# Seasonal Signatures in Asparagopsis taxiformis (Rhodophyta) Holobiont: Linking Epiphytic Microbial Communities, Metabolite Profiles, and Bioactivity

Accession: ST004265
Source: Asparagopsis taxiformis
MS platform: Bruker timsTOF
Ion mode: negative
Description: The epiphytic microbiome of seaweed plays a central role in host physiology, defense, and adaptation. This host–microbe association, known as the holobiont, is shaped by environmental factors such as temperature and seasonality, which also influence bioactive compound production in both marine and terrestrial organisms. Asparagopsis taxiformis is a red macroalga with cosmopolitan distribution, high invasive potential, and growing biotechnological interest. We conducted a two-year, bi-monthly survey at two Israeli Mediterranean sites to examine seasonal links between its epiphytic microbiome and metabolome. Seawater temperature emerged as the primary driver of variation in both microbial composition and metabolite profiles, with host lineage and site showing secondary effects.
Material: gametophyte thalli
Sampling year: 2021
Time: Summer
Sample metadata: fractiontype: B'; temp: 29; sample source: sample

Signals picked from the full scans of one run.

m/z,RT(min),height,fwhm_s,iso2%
562.7637,12.87,1.4e3,17,-
520.7823,12.89,1.5e3,37,-
238.8923,12.91,1.6e3,33,-
540.7817,12.94,1.8e3,50,-
143.9158,12.96,2.6e3,37,-
216.9289,12.97,3.1e3,62,-
296.8953,13.03,2.3e3,46,-
197.8955,13.03,2.2e3,35,-
376.8600,13.03,1.8e3,39,-
274.9134,13.03,1.8e3,22,-
518.8006,13.03,1.5e3,22,-
360.8263,13.03,1.2e3,9,-
398.8433,13.04,2.7e3,45,-
278.8847,13.04,2.7e3,47,-
254.9140,13.04,2.4e3,35,-
276.8624,13.04,1.6e3,13,-
236.9030,13.06,1.5e3,15,-
318.8772,13.08,3.1e3,52,-
400.8227,13.08,1.2e3,29,-
274.8729,13.09,1.9e3,31,-
158.9256,13.11,3.0e3,44,-
252.9247,13.13,2.2e3,42,-
298.8721,13.13,1.8e3,58,-
562.7623,13.13,1.3e3,16,-
198.9182,13.15,2.9e3,62,-
520.7611,13.16,1.2e3,12,-
369.8360,13.23,2.1e3,41,-
440.7929,13.25,1.9e3,60,-
480.7866,13.25,1.3e3,27,-
378.8389,13.27,1.4e3,42,-
172.9580,13.33,1.3e3,23,-
502.7692,13.40,1.2e3,7,-
462.7967,13.40,1.0e3,7,-
384.8228,13.45,1.3e3,15,-
406.8492,13.51,1.2e3,9,-
304.9012,13.52,1.6e3,30,-
340.8787,13.52,1.2e3,10,-
388.8392,13.54,1.4e3,8,-
330.8802,13.58,2.3e3,34,-
198.9369,13.58,2.0e3,50,-
472.8195,13.58,1.2e3,11,-
196.9037,13.59,1.6e3,9,-
118.9517,13.61,2.9e3,44,-
436.8444,13.61,2.3e3,26,-
370.8727,13.63,2.8e3,29,-
299.0447,13.69,2.9e3,13,-
162.9605,13.69,2.8e3,38,-
339.0035,13.71,2.0e3,6,-
407.0163,13.71,1.7e3,5,-
343.0630,13.73,1.4e3,5,-
506.8326,13.79,2.0e3,27,-
310.8782,13.81,2.7e3,39,-
310.9348,13.81,1.4e3,12,-
456.8350,13.83,1.7e3,22,-
376.9070,13.83,1.5e3,19,-
350.8706,13.85,2.8e3,36,-
166.9577,13.85,2.0e3,39,-
180.9260,13.85,1.7e3,8,-
390.8318,13.85,1.5e3,20,-
284.8678,13.86,2.6e3,35,-
352.8629,13.86,2.5e3,51,-
270.9427,13.86,1.5e3,24,-
392.8552,13.86,1.5e3,15,-
244.9062,13.90,2.9e3,35,-
416.8418,13.90,2.7e3,29,-
196.9035,13.90,1.4e3,14,-
350.8394,13.92,2.1e3,30,-
286.8910,13.95,2.2e3,55,-
206.1552,13.99,2.9e3,4,-
171.1391,14.01,2.3e3,6,-
180.9264,14.08,1.4e3,24,-
271.2287,14.09,2.0e3,14,-
339.2003,14.16,2.7e3,5,-
429.2137,14.22,1.8e3,56,-
343.2678,14.30,1.8e3,29,-
681.6231,14.32,1.2e3,8,-
443.1419,14.34,1.9e3,39,-
641.5729,14.34,1.8e3,28,-
700.3241,14.34,1.8e3,31,-
172.8431,14.35,1.6e3,33,-
534.4087,14.35,1.3e3,21,-
489.2686,14.37,1.6e3,26,-
299.0447,14.37,1.4e3,8,-
519.3908,14.39,2.4e3,28,-
419.1516,14.39,1.7e3,20,-
686.3086,14.39,1.5e3,13,-
653.4585,14.39,1.3e3,13,-
327.1798,14.41,2.1e3,24,-
446.2417,14.41,1.5e3,21,-
367.1639,14.41,1.4e3,18,-
449.2943,14.41,1.2e3,18,-
174.8872,14.42,1.9e3,26,-
467.2311,14.44,3.1e3,31,-
533.3517,14.44,2.7e3,31,-
465.2241,14.44,1.9e3,31,-
718.3146,14.44,1.9e3,36,-
571.4979,14.44,1.7e3,15,-
307.1962,14.44,1.5e3,23,-
119.9470,14.44,1.4e3,28,-
618.4847,14.44,1.3e3,8,-
680.6197,14.46,2.5e3,48,-
469.2391,14.46,1.8e3,46,-
115.9207,14.46,1.3e3,7,-
409.2650,14.47,2.9e3,36,-
529.4625,14.47,2.0e3,31,-
701.5939,14.47,1.8e3,24,-
375.2938,14.49,2.4e3,30,-
716.5965,14.49,2.1e3,28,-
240.0792,14.49,1.5e3,44,-
687.5787,14.51,1.3e3,11,-
116.9623,14.53,2.0e3,30,-
617.4825,14.53,1.8e3,30,-
116.9727,14.53,1.7e3,36,-
678.5524,14.53,1.6e3,17,-
390.3121,14.54,3.0e3,34,-
297.2440,14.54,2.0e3,11,-
196.8692,14.54,1.4e3,40,-
679.5483,14.56,1.7e3,20,-
677.5500,14.58,2.5e3,28,-
255.2333,14.58,2.2e3,38,-
156.9550,14.58,2.1e3,49,-
395.3894,14.61,3.0e3,29,-
241.2175,14.65,1.3e3,8,-
221.0673,14.69,1.6e3,47,-
238.8918,14.70,2.2e3,69,-
261.0599,14.72,1.9e3,53,-
136.8920,14.74,2.1e3,51,-
